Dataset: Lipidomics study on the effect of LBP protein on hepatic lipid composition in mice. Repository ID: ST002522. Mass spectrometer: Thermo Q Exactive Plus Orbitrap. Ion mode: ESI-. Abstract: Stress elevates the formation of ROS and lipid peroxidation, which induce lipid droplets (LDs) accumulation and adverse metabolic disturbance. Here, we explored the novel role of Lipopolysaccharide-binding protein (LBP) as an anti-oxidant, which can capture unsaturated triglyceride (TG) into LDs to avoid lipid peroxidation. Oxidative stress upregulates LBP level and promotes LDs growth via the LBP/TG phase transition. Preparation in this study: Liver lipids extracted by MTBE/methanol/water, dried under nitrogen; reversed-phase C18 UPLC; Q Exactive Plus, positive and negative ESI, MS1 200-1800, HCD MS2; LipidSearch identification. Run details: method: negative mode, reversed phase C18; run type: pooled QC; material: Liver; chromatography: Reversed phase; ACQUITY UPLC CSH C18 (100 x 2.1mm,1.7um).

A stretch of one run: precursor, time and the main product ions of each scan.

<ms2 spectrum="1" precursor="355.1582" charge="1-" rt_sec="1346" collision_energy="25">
<mzs>355.157 228.288 98.092 301.231 115.920 116.927</mzs>
<intensities>100 45 23 22 21 21</intensities>
</ms2>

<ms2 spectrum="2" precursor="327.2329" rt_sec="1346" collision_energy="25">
<mzs>283.242 301.228 276.934 162.153 103.879 114.076</mzs>
<intensities>100 80 74 59 58 56</intensities>
</ms2>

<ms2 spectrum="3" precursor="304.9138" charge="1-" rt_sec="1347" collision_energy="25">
<mzs>174.955 146.960 304.913</mzs>
<intensities>100 17 5</intensities>
</ms2>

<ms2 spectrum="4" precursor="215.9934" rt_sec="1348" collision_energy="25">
<mzs>215.993 144.008 125.872 157.861</mzs>
<intensities>100 1 1 1</intensities>
</ms2>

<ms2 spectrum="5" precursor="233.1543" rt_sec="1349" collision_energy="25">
<mzs>233.154 159.065 188.941 100.925 164.926 116.919 97.065 230.101</mzs>
<intensities>100 9 6 5 5 4 4 3</intensities>
</ms2>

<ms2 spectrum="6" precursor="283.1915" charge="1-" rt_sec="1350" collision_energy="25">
<mzs>283.193 265.180 221.191 267.118 161.037</mzs>
<intensities>100 21 11 10 10</intensities>
</ms2>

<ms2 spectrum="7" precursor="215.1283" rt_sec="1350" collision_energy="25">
<mzs>215.009 215.128 214.960 215.058 215.048</mzs>
<intensities>100 1 1 1 1</intensities>
</ms2>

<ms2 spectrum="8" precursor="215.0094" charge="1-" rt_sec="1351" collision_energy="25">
<mzs>215.009 215.128 215.058 215.048 214.970 214.961</mzs>
<intensities>100 1 1 1 1 1</intensities>
</ms2>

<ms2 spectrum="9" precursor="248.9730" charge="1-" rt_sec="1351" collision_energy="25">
<mzs>248.973 112.985 154.973</mzs>
<intensities>100 3 1</intensities>
</ms2>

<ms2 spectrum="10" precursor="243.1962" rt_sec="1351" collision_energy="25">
<mzs>174.955 146.960 243.197 225.149 228.150</mzs>
<intensities>100 25 23 9 5</intensities>
</ms2>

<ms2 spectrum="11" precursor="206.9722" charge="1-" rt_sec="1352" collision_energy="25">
<mzs>162.982 206.972 118.992 121.028 163.003 163.112</mzs>
<intensities>100 55 13 5 4 3</intensities>
</ms2>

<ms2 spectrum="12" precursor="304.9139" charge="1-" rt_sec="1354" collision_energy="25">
<mzs>174.955 146.960 304.913 144.901</mzs>
<intensities>100 19 4 3</intensities>
</ms2>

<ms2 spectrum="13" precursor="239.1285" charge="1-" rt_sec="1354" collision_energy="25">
<mzs>195.139 239.129 230.748 202.097 144.900 198.029 198.054</mzs>
<intensities>100 65 56 48 48 41 40</intensities>
</ms2>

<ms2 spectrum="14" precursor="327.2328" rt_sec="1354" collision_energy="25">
<mzs>226.441 301.213 226.465 283.244 87.655 89.159 116.684 77.202 98.269</mzs>
<intensities>100 92 53 38 31 30 29 29 29</intensities>
</ms2>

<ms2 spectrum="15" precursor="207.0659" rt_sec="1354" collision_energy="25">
<mzs>162.982 207.065 118.992 163.112 121.029 163.004 163.076</mzs>
<intensities>100 13 11 5 4 4 3</intensities>
</ms2>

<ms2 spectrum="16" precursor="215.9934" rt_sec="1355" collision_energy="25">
<mzs>215.993 144.008 125.872 157.863</mzs>
<intensities>100 2 1 1</intensities>
</ms2>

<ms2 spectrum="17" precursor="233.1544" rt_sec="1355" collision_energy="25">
<mzs>233.154 159.066 164.927 97.065 188.943 100.925 110.947 176.942 145.923 199.164</mzs>
<intensities>100 7 5 5 4 3 3 2 2 2</intensities>
</ms2>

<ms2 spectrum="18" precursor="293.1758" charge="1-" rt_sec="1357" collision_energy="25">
<mzs>236.105 293.178 221.154 220.147 229.795</mzs>
<intensities>100 81 57 15 7</intensities>
</ms2>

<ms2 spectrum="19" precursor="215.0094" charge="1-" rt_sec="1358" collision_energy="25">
<mzs>215.009 215.128 215.059 214.970 214.961</mzs>
<intensities>100 1 1 1 1</intensities>
</ms2>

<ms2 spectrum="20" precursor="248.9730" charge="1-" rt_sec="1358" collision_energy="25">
<mzs>248.973 112.985 154.973 180.911</mzs>
<intensities>100 4 1 1</intensities>
</ms2>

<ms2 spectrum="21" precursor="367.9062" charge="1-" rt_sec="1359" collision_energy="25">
<mzs>231.932 187.941 126.240 141.913</mzs>
<intensities>100 58 30 27</intensities>
</ms2>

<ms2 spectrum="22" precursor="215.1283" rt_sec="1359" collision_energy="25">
<mzs>215.009 215.128 215.058 214.960 214.970</mzs>
<intensities>100 1 1 1 1</intensities>
</ms2>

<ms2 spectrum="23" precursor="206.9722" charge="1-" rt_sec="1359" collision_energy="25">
<mzs>162.982 206.972 118.992 163.004 121.028 163.076</mzs>
<intensities>100 44 14 6 4 3</intensities>
</ms2>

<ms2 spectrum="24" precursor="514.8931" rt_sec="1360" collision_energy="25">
<mzs>174.956 242.944 301.214 263.755 255.852 78.042 77.977</mzs>
<intensities>100 62 22 20 17 17 17</intensities>
</ms2>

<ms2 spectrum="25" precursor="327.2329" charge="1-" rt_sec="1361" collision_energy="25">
<mzs>283.244 75.007 301.216 110.946</mzs>
<intensities>100 56 46 43</intensities>
</ms2>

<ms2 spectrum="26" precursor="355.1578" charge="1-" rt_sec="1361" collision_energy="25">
<mzs>355.158 228.308 116.928 117.513 78.288 98.275 76.796 79.785</mzs>
<intensities>100 40 21 21 20 18 18 17</intensities>
</ms2>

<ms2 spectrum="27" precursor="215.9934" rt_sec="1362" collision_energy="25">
<mzs>215.993 144.008 157.862 125.872 171.970</mzs>
<intensities>100 2 1 1 1</intensities>
</ms2>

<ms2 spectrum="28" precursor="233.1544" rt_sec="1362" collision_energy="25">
<mzs>233.154 188.942 116.920 100.925 176.942 145.923 159.066 144.951 115.920 99.925 117.928 187.936 219.924 116.928 97.064 158.931 189.092 144.923 120.161 101.933 119.865</mzs>
<intensities>100 34 20 16 15 14 11 11 10 9 8 7 4 4 3 3 3 3 3 3 2</intensities>
</ms2>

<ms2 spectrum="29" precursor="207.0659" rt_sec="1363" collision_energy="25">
<mzs>162.982 118.992 207.065</mzs>
<intensities>100 13 5</intensities>
</ms2>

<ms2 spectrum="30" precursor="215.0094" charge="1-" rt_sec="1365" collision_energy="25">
<mzs>215.009 215.128 215.058 214.960 215.048 214.971</mzs>
<intensities>100 1 1 1 1 1</intensities>
</ms2>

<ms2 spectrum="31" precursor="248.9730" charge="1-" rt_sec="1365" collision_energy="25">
<mzs>248.973 112.985 154.973 180.911</mzs>
<intensities>100 3 1 1</intensities>
</ms2>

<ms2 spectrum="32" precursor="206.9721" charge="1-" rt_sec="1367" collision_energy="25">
<mzs>162.982 206.972 118.992 121.029 163.004</mzs>
<intensities>100 50 9 4 3</intensities>
</ms2>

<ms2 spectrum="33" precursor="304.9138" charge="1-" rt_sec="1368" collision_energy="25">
<mzs>174.955 146.960 304.914 229.809</mzs>
<intensities>100 19 3 3</intensities>
</ms2>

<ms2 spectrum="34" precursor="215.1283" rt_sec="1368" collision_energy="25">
<mzs>215.009 215.127 215.058 215.048 214.960</mzs>
<intensities>100 1 1 1 1</intensities>
</ms2>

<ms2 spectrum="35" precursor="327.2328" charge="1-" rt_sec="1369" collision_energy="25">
<mzs>283.243 231.144 76.905</mzs>
<intensities>100 81 74</intensities>
</ms2>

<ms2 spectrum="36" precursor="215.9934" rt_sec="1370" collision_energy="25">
<mzs>215.993 144.009 125.872 157.861</mzs>
<intensities>100 2 1 1</intensities>
</ms2>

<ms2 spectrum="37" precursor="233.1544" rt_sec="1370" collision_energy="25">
<mzs>233.154 159.065 188.941 164.927 229.278 100.926 97.065 116.920 144.951 115.920 118.964</mzs>
<intensities>100 9 7 4 3 3 3 2 2 2 2</intensities>
</ms2>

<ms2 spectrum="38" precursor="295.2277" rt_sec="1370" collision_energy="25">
<mzs>295.227 158.977 164.926 144.905 234.103 148.895 110.944 164.106</mzs>
<intensities>100 27 10 7 7 7 7 6</intensities>
</ms2>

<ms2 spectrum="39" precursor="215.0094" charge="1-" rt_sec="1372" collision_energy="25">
<mzs>215.009 215.127 215.058 214.961 215.048 214.970</mzs>
<intensities>100 1 1 1 1 1</intensities>
</ms2>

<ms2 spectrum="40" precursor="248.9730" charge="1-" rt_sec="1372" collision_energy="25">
<mzs>248.973 112.985 154.973 180.911</mzs>
<intensities>100 4 1 1</intensities>
</ms2>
